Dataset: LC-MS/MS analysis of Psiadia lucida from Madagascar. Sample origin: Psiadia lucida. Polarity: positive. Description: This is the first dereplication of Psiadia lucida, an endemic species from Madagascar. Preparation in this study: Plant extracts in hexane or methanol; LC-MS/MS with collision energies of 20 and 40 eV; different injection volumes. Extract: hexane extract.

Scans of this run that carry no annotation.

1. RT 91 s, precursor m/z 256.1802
45.0338 100
46.0375 5
56.9650 8
57.0706 3
71.9514 3
84.9592 8
89.0594 15
91.0539 3
102.9704 3
107.0711 3
108.9594 3
120.9813 4
138.9910 13
148.9422 3
153.0070 3
158.9281 3
166.9552 3
174.9838 3
194.9490 6
203.9385 5
204.9471 5
234.9523 4

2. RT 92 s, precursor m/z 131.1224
45.0344 5
55.9347 13
56.0495 7
56.9652 15
58.0652 3
62.9290 11
64.9274 2
68.9518 2
70.0649 6
78.9970 5
83.0599 2
85.0754 4
90.9035 3
97.0075 100
98.9505 4
99.0038 8
108.9575 4
117.0151 2
120.0245 2
123.9469 2
125.9610 4
126.9691 2

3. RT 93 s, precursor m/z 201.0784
53.0390 7
55.0539 9
55.9345 80
56.9648 32
71.9302 9
72.9370 23
79.0544 13
81.0693 15
84.9587 13
90.9476 16
91.0540 37
97.0077 44
107.9504 7
108.9584 100
123.9458 18
125.0023 13
125.9609 52
126.9690 57
131.9746 15
138.9914 27
146.9623 12
174.9859 8

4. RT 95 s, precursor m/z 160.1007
45.0337 2
55.9346 21
56.0494 3
56.9647 17
58.0647 2
68.0494 2
70.0654 6
71.9292 3
72.9369 6
78.9976 4
88.0764 3
90.9475 8
97.0075 100
98.0958 2
108.9583 40
115.0180 2
116.9659 4
123.9459 2
125.0022 3
125.9607 15
126.9684 20
138.9908 3

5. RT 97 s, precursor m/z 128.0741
45.0333 2
55.9344 16
56.0498 6
56.9651 65
60.9863 2
71.9293 2
71.9519 18
74.9762 3
78.9972 4
85.0763 2
88.9788 3
89.9624 4
92.9853 4
97.0077 100
97.9843 4
104.9081 2
107.9739 8
108.9583 2
110.9969 5
120.9815 2
125.9609 7
125.9836 16

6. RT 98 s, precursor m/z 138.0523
51.9403 6
53.0389 7
55.9343 18
56.9648 100
58.0656 7
63.9421 7
63.9973 15
65.0382 32
71.9514 7
74.9763 7
79.0206 7
80.9450 12
91.0539 58
92.9856 13
97.0076 11
106.9619 11
110.9963 10
115.9691 9
116.9661 74
125.9823 13
131.9531 29
134.9782 6

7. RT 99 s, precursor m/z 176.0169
53.0386 8
55.9345 17
56.9649 75
71.9518 9
74.9306 18
84.9590 9
91.0546 100
92.9002 32
92.9852 10
97.0079 69
97.9904 9
108.9584 36
115.0538 47
125.9608 12
125.9833 8
126.9683 14
128.9211 8
138.9918 20
144.9346 9
146.9332 24
152.0231 9
153.0077 8

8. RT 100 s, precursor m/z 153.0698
45.0332 19
55.0540 14
56.9650 100
64.9278 18
65.0393 20
67.0175 18
67.9235 11
68.0502 28
68.9515 12
72.9363 12
74.9308 16
90.9476 11
91.0545 20
97.0073 15
108.9591 44
116.9669 21
118.9448 14
123.0133 81
125.0123 11
125.9610 28
126.9687 49
131.9542 12

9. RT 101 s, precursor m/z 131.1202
45.0337 4
55.9342 11
56.0494 4
56.9649 13
58.0653 2
62.9291 8
63.0232 4
64.9272 2
68.0495 2
70.0659 4
83.0605 2
85.0761 4
90.9037 3
97.0075 100
98.9500 3
99.0027 6
108.9592 3
115.0180 2
117.0136 2
120.0240 3
125.9616 4
126.9690 2

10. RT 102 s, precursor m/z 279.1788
55.0546 3
56.9649 10
67.0546 3
69.0690 3
72.0445 100
73.0476 4
79.0539 3
81.0694 4
84.9595 15
91.0538 3
120.9809 5
138.0317 3
138.9915 18
146.0640 7
166.0267 4
194.0213 49
195.0236 6
201.0455 3
201.9222 4
203.9375 6
209.0452 4
219.0577 5

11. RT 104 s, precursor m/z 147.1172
45.0339 4
53.0387 6
56.0496 33
56.9650 36
58.0652 9
62.9292 100
64.9274 48
70.0654 24
84.0680 7
88.0750 6
91.0541 4
92.9871 3
97.0074 75
98.9505 29
99.0031 22
99.0915 26
100.9485 17
108.9582 8
116.9668 5
117.0132 4
121.9661 8
126.9682 5

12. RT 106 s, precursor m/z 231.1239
55.9346 26
56.9651 70
79.0208 20
79.0536 19
84.9595 66
95.0487 19
95.0848 23
105.0694 19
108.9580 54
110.9973 19
120.9810 29
126.9687 21
138.9910 100
152.0225 33
152.9652 36
153.0068 19
167.9528 29
170.9761 28
174.9852 21
184.9548 35
188.9865 85
202.9657 33

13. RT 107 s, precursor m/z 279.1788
56.9649 9
67.0537 9
69.0695 6
72.0441 100
73.0475 5
81.0701 6
84.9599 33
91.0543 6
98.0971 6
110.0369 6
120.9808 11
130.0860 6
138.0320 9
138.9912 49
146.0636 6
166.0265 9
194.0212 97
195.0239 13
201.0465 5
203.9374 14
209.0456 6
219.0578 14

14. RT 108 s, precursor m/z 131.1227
45.0341 5
55.9343 12
56.0493 7
56.9649 13
58.0650 3
62.9293 9
64.9266 3
70.0653 6
71.9523 2
78.9984 2
85.0770 3
90.9036 4
97.0075 100
98.9500 3
99.0037 7
108.9571 3
117.0134 2
120.0235 2
123.9446 2
125.9611 3
125.9831 2
126.9685 3

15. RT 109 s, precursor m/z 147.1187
45.0338 5
55.9346 4
56.0495 42
56.9650 35
58.0651 11
62.9289 100
64.9271 48
70.0652 32
78.9974 3
84.0681 3
88.0763 7
91.0547 7
97.0075 62
98.9501 34
99.0033 14
99.0918 29
100.9482 18
108.9578 3
117.0133 4
121.9652 7
123.9640 4
126.9702 5

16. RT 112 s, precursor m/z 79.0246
44.9797 49
45.0162 3
45.9869 11
46.9950 100
47.9668 4
47.9943 4
48.9918 2
55.9342 21
56.9649 45
62.9907 23
63.9975 37
65.9934 3
74.9762 3
76.5127 4
76.9272 2

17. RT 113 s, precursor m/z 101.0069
44.9806 8
55.0429 4
55.9346 40
56.0501 5
56.9650 100
57.9353 14
58.0642 6
58.9612 5
62.9899 70
63.9974 7
72.9368 6
77.9884 14
79.0183 4
86.9931 27
87.9983 4
88.0229 5
90.9478 10
92.9863 6
95.0193 6
95.9984 8
97.0082 30
98.9845 4

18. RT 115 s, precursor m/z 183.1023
55.9348 9
56.9424 29
56.9651 35
71.9520 6
72.9368 6
84.9600 18
90.9474 13
91.0544 10
97.9692 5
106.9634 6
108.9587 100
113.9649 5
120.9812 7
124.9729 5
125.9840 9
126.9690 59
131.9744 11
136.9527 5
138.9920 31
142.9626 5
148.9630 6
174.9863 8

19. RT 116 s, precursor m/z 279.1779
55.0539 7
55.9343 5
56.9650 13
67.0541 7
69.0697 8
72.0445 100
73.0471 5
81.0703 8
84.9594 29
98.0964 5
110.0359 7
120.9804 13
138.0310 9
138.9919 41
146.0644 16
166.0272 7
194.0210 94
195.0244 13
201.0441 7
203.9391 16
209.0439 8
219.0564 18

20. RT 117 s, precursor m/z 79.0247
44.9797 47
45.9891 4
46.9742 4
46.9955 100
47.9663 8
47.9835 4
48.9740 6
48.9900 4
51.0237 3
53.0023 3
55.9351 15
56.9649 51
57.9357 3
59.0474 4
59.9666 3
61.0127 3
62.0185 4
62.9898 19
63.9976 46

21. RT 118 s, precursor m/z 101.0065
44.9792 7
55.9348 29
56.0486 4
56.9650 100
57.9338 5
62.9290 4
62.9899 44
63.9976 5
72.9371 4
74.9752 5
77.9876 4
86.0221 4
86.9925 13
88.0238 3
90.9476 9
92.9866 8
95.0188 9
95.9993 3
96.0195 3
97.0076 33
97.0289 5
99.0036 4

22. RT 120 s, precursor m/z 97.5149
44.9792 7
47.9653 4
53.0026 7
53.0402 4
53.9413 4
55.9346 100
56.0510 4
56.9355 5
56.9650 49
57.9346 16
59.9311 6
62.9895 39
71.9508 5
72.9378 9
77.9883 9
86.0037 6
86.9934 22
90.9482 26
92.9867 8
95.0079 5
95.0171 4
95.9988 20

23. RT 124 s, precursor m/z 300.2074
45.0337 100
55.0176 11
55.0547 18
56.9653 14
84.9593 28
89.0378 13
89.0594 25
91.0536 9
93.0687 11
95.0857 14
102.9732 16
105.0698 10
107.0846 11
117.0725 11
128.0621 13
129.0696 11
138.9926 67
149.0118 10
158.9283 8
161.1302 10
194.9511 12
246.9132 14

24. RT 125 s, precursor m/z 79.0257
44.9803 45
45.9754 7
46.9950 100
47.9665 12
47.9987 10
48.9906 10
53.9380 4
55.9349 28
56.9647 55
58.5056 7
59.9305 7
59.9686 6
62.9893 62
63.9970 38
64.9691 5
64.9857 7
74.9745 8

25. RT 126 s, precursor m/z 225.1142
55.0543 13
55.9352 43
56.9647 50
79.0210 13
79.0547 22
84.9600 41
90.9477 13
91.0545 14
97.9917 13
105.0699 14
108.9589 90
126.9685 40
131.9740 25
132.9588 21
136.9528 28
138.9907 59
148.9636 21
150.9766 16
154.9625 27
164.9469 14
174.9856 100
184.1013 16

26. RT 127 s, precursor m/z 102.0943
51.0235 4
55.9338 6
56.0482 3
56.9651 100
57.9346 4
58.0650 5
59.9290 5
60.9566 7
62.9899 43
63.9873 3
63.9991 4
74.9746 7
75.0116 3
77.9888 4
86.9930 29
88.0235 9
92.9861 9
95.0190 4
95.9985 3
97.0074 42
97.0298 3
99.0030 9

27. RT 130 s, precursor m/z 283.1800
45.0339 100
55.0545 7
56.9645 6
57.0701 11
67.0551 4
69.0701 6
70.0648 5
72.0439 5
83.0853 4
84.9602 12
89.0596 18
91.0544 7
93.0706 6
97.0999 4
102.9723 4
105.0700 4
106.9024 4
120.9810 7
138.9914 20
157.0875 4
167.0232 4
193.0390 6

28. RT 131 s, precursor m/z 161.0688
45.0337 11
55.9346 54
56.9648 78
70.0654 14
71.9289 8
71.9512 8
72.9375 20
76.9277 7
79.0541 6
80.9449 7
84.9597 7
90.9475 19
92.9858 7
97.0075 35
108.9585 100
115.0537 6
116.9665 23
123.9448 9
125.9608 43
125.9842 8
126.9684 61
138.9912 15

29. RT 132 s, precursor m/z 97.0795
49.9869 8
51.0225 6
52.0272 15
53.0035 15
54.0340 25
55.0546 9
55.9345 84
56.9649 100
57.9356 16
62.9903 44
67.9254 9
68.9523 7
72.9368 15
77.0098 10
78.0327 10
81.9362 8
85.9355 7
86.9917 9
87.0034 6
90.9482 11
95.0082 12
95.0180 36

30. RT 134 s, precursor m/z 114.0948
45.0167 5
51.0231 5
53.0026 8
53.0388 21
54.0339 7
55.0182 34
55.0544 100
55.9344 14
56.0497 4
56.0582 5
56.9647 19
67.0541 6
68.0495 4
69.0702 9
72.9370 3
77.0387 4
79.0539 5
80.0497 5
90.9482 5
95.0490 6
105.0452 5
108.9582 19

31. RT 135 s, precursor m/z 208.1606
53.0387 13
54.0341 22
55.0541 25
56.0496 19
56.9648 58
59.0490 10
67.0543 18
70.0650 100
79.0542 30
80.0491 20
81.0695 10
91.0542 33
93.0701 13
95.0486 20
95.0596 10
96.0806 15
97.0758 46
98.0719 9
105.0701 18
109.0646 10
119.0858 8
123.0919 14

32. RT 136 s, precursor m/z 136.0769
45.0337 5
53.0390 4
55.0544 3
55.9346 2
56.9648 100
60.9578 2
65.0389 9
67.0540 2
71.9521 8
73.0661 2
74.9758 7
79.0541 4
91.0540 13
92.9858 7
97.0078 4
98.9754 4
107.9744 2
108.9575 5
110.9963 12
120.0805 2
125.9838 6
126.9681 2

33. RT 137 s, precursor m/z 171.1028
53.0385 6
55.0545 22
56.9649 100
61.0281 6
67.0542 10
71.9521 26
74.9750 7
79.0543 9
84.9595 18
89.9626 6
91.0545 10
97.0081 29
98.9754 38
107.9729 8
110.9971 7
115.0541 6
116.9858 13
120.9805 9
125.9835 15
134.9966 19
138.9909 29
153.0073 64

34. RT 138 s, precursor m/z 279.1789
55.0545 17
56.9647 27
72.0442 79
81.0698 15
84.9591 15
91.0537 16
93.0699 17
95.0847 12
98.0965 20
98.9755 9
105.0700 15
119.0854 14
134.9964 9
138.0321 10
138.9910 20
146.0632 13
153.0075 11
166.0259 10
194.0211 100
195.0247 9
201.0465 9
219.0570 15

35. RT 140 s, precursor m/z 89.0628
45.0236 6
51.0231 3
53.0137 29
53.9392 8
53.9978 13
55.9345 100
56.9347 2
56.9649 32
57.9349 7
59.9303 2
61.0285 47
62.0331 1
63.0217 1
66.0352 1
72.9375 2
79.0413 1
81.9369 6

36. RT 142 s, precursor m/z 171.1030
55.0546 11
56.9650 100
61.0284 9
67.0542 6
71.9516 37
79.0541 5
84.9594 23
90.9030 8
91.0545 9
92.9859 6
97.0077 34
98.9753 42
102.9706 5
107.9729 7
110.9968 5
116.9857 18
120.9809 10
125.9837 15
134.9965 28
138.9919 41
144.9352 9
153.0070 94

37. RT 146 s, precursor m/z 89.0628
45.0227 2
53.0136 43
53.9389 6
53.9980 14
54.0163 2
55.0426 2
55.9343 100
56.9346 2
56.9650 23
57.9352 8
59.9298 6
60.9594 2
61.0286 49
62.0323 3
62.9893 5
63.0230 2
72.9366 7
74.9753 5
77.9880 2
79.9736 2
81.9375 5
82.9416 1

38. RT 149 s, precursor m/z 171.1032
55.0542 5
56.9650 100
61.0286 13
71.9520 39
74.9754 7
84.9599 24
89.9619 5
90.9030 12
91.0542 7
92.9859 6
97.0075 26
98.9753 49
102.9706 6
107.9733 9
110.9966 4
116.9866 23
120.9811 9
125.9836 21
134.9966 33
138.9916 42
144.9357 8
153.0074 97

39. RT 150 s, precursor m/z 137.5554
53.0390 1
56.9649 100
60.9570 2
63.9971 2
65.0386 5
71.9520 24
74.9755 6
89.9623 5
91.0541 16
92.9859 6
97.0067 2
98.9751 11
107.9737 9
108.9584 1
110.9967 9
116.9661 4
116.9860 5
125.9838 20
134.0125 2
134.9968 9

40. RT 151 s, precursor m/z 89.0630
44.9825 2
45.0224 2
53.0136 32
53.0380 1
53.9395 3
53.9978 20
54.0093 4
55.9348 100
56.9343 4
56.9650 25
57.9347 9
58.9324 1
58.9992 2
59.9305 4
61.0286 40
62.9283 1
71.9395 1
71.9526 2
72.9369 5
75.9454 1
81.9396 2
85.0670 2

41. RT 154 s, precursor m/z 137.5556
45.0336 2
51.0231 2
55.9350 2
56.9649 100
60.9580 2
63.9981 3
65.0389 7
71.9518 26
74.9757 5
89.9629 4
91.0538 11
92.9862 9
97.0077 4
98.9755 14
107.9728 12
108.9584 2
110.9964 9
116.9674 1
116.9854 5
125.9839 25
134.0138 2
134.9964 8

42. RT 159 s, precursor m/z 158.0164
55.9346 12
56.0496 3
56.9650 40
70.0652 12
71.9515 10
72.9372 5
74.9304 4
78.9970 5
90.9472 6
91.0544 5
97.0079 100
98.9755 15
107.9729 3
108.9584 28
116.9857 5
120.0247 3
123.0134 5
125.9624 4
125.9840 9
126.9686 14
134.9964 8
153.0073 22

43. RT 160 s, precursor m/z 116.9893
55.0546 7
55.9341 17
56.0494 8
56.9651 59
57.9347 6
58.0652 81
58.9978 10
65.0393 8
71.9520 8
74.9318 6
77.0086 10
82.9971 6
90.9460 6
91.0541 8
95.0198 100
96.0203 17
97.0077 29
97.0164 16
97.9844 6
101.0083 9
108.9577 13
110.9972 9

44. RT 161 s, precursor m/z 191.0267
56.9648 49
59.0492 30
62.9291 100
64.9269 46
71.9519 10
84.9591 15
91.0554 11
97.0072 35
98.0967 20
98.9500 41
98.9752 11
100.9481 16
107.0497 9
108.9577 13
121.9661 77
123.9650 32
126.9689 10
131.9605 13
134.9952 8
138.9913 31
139.0177 11
153.0066 21

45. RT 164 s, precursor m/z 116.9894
55.9347 17
56.9352 5
56.9650 48
57.9346 7
58.0652 66
58.9978 22
59.9310 13
71.9522 10
77.0080 11
89.9616 6
91.0560 5
92.9857 8
95.0193 100
96.0184 17
97.0076 23
97.0179 12
101.0074 10
107.9730 6
108.9582 13
110.9587 5
110.9978 8
113.0315 6

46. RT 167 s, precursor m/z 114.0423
53.0386 5
53.9392 4
55.9348 70
56.0484 3
56.9649 100
57.9352 5
59.9303 8
62.9294 6
62.9901 3
63.0224 3
70.0650 3
71.9518 16
72.9366 10
89.9636 3
90.9472 11
92.9865 6
97.0083 4
106.9638 11
107.9735 6
108.9586 94
110.9586 3
110.9976 9

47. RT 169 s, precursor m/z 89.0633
45.0219 2
45.9870 1
53.0136 27
53.9394 8
53.9973 12
55.9346 100
56.9650 18
57.9347 7
59.9292 2
61.0286 26
62.9903 4
63.0239 1
66.0097 1
72.9364 7
73.9370 1
74.9777 1
78.9656 1
81.9374 2

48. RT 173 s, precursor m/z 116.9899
55.0545 15
55.9345 22
56.9353 5
56.9648 57
57.9348 16
58.0651 100
67.9354 6
71.9518 9
74.9295 5
76.9279 5
77.0086 17
90.9483 6
95.0191 100
96.0188 9
97.0084 47
97.0174 12
101.0082 8
107.9736 8
108.9590 14
109.9577 6
110.9957 8
115.0056 5

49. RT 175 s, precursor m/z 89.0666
51.0225 3
53.0136 21
53.9385 5
53.9974 14
54.9398 1
54.9949 1
55.9347 100
56.9351 2
56.9652 31
57.9346 10
59.9322 1
61.0287 21
62.0152 1
62.9899 2
70.9335 2
72.9368 5
77.0082 2
80.0350 1
81.9378 5

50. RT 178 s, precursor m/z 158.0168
45.0341 3
55.9344 8
56.9650 26
70.0646 8
71.9519 5
72.9368 4
74.9312 7
76.9279 3
78.9972 4
88.0753 3
90.9484 4
92.9866 2
97.0078 100
98.9757 6
108.9585 28
120.0247 3
123.0148 5
125.9610 4
125.9836 3
126.9691 13
134.9966 6
153.0075 11

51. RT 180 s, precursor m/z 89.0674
45.0219 2
53.0134 19
53.9402 5
53.9978 14
54.0069 3
55.9345 100
56.9360 3
56.9651 25
57.9349 16
58.9339 2
59.9290 3
60.9330 2
60.9571 3
61.0288 31
69.0070 2
70.9412 2
71.9489 2
72.9378 14
74.9763 4
75.9444 2
81.9367 4
85.9421 2

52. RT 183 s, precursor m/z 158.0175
55.9345 14
56.0488 3
56.9649 26
70.0652 5
71.9521 4
72.9372 5
74.9302 6
76.9280 3
88.0765 2
90.9481 6
97.0077 100
98.9747 3
108.9589 25
120.0232 3
123.0145 6
125.0030 3
125.9615 8
125.9836 4
126.9693 16
128.9629 3
134.9973 4
153.0078 8

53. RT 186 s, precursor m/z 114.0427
55.0294 6
55.0540 4
55.9345 77
56.9649 100
57.9355 5
59.9301 10
62.9292 5
62.9895 8
64.9266 4
71.9290 4
71.9514 14
72.9372 14
74.9313 4
74.9734 5
89.9616 6
90.9476 22
92.9857 9
97.0077 16
106.9630 12
107.9730 9
108.9581 99
110.9958 11

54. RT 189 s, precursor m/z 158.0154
45.0340 3
55.9344 11
56.0494 2
56.9423 2
56.9650 22
58.0654 3
70.0655 5
71.9513 4
72.9373 5
74.9307 6
78.9973 5
88.0753 5
90.9478 6
97.0076 100
98.9760 3
108.9589 25
123.0137 4
125.0020 2
125.9607 7
126.9695 12
134.9968 4
153.0073 9

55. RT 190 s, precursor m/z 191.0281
53.0387 7
56.0493 10
56.9650 36
58.0654 7
59.0490 17
62.9293 100
64.9273 43
70.0656 7
79.0543 8
84.9593 8
91.0541 10
97.0075 22
98.0954 9
98.9506 42
100.9483 17
107.0501 12
108.9584 12
121.9662 63
123.9650 32
126.9689 10
138.9916 24
139.0179 11

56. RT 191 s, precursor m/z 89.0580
45.0236 1
50.0149 1
53.0134 15
53.9400 3
53.9973 8
54.9377 1
55.0179 2
55.9346 100
56.9347 2
56.9647 29
57.9347 9
59.9294 2
61.0291 21
68.0005 1
69.0112 1
72.9372 9
73.9355 1
74.9743 2
75.9470 1
81.9379 3
86.9938 3

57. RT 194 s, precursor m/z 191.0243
56.9648 32
59.0489 22
62.9292 100
64.9273 42
70.0654 9
71.9520 7
84.9590 14
97.0077 25
98.0955 11
98.9503 35
100.9484 23
107.0502 7
108.9587 9
121.9664 89
122.0356 12
123.9643 35
126.9689 7
131.9616 9
138.9921 30
139.0191 10
150.9748 7
153.0069 9

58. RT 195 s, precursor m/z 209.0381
56.9647 100
67.0545 23
70.0642 15
79.0546 18
80.9453 16
81.0701 13
82.0415 14
84.9604 48
93.0701 16
97.0089 36
108.9582 21
110.9969 15
116.9658 43
117.0687 15
120.9802 15
138.0341 22
138.9920 67
144.9350 20
153.0099 15
158.9922 16
174.9855 85
204.9450 20

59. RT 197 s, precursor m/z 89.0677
45.9880 1
46.0061 1
53.0135 11
53.9389 2
53.9976 9
54.0172 2
54.9391 1
55.9344 100
56.9348 2
56.9649 37
57.9351 10
59.9299 3
61.0286 17
62.9899 2
64.9262 1
71.9537 3
72.9369 3
74.9747 1
79.0385 1
81.9381 4

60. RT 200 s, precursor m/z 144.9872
56.0496 40
56.9649 51
58.0644 7
62.9292 100
64.9276 39
70.0650 20
71.9517 16
84.9593 6
88.0757 8
91.0546 5
92.9867 5
97.0077 41
98.9505 27
98.9752 4
99.0030 10
99.0921 40
100.9488 14
108.9578 7
110.9964 5
121.9666 6
125.9836 14
138.9916 12

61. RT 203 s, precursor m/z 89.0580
44.9982 1
45.0252 1
45.9788 1
53.0138 10
53.9392 4
53.9973 4
55.9345 100
56.9350 2
56.9651 30
57.9345 8
59.9302 4
59.9637 1
60.9573 1
61.0288 17
62.9899 2
67.9965 1
71.9432 1
72.0447 1
72.9366 4
81.9381 3
85.0743 1
86.9932 1

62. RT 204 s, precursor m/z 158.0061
45.0340 5
55.9345 12
56.9648 14
70.0651 6
71.9521 3
72.9381 5
74.9306 6
76.9291 2
78.9968 3
88.0754 2
90.9475 4
91.0549 2
97.0077 100
98.9764 2
106.9629 3
108.9584 25
120.0239 3
123.0142 4
125.9615 8
125.9825 3
126.9693 13
153.0077 3

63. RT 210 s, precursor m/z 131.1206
45.0341 6
55.9344 10
56.0495 9
56.9650 21
58.0652 3
60.9579 4
61.0285 6
62.9292 15
64.9273 3
70.0652 4
71.9512 3
85.0760 3
88.0761 2
90.9029 4
97.0077 100
98.9516 4
99.0038 5
108.9582 5
110.9968 3
125.9612 3
125.9846 3
126.9686 5
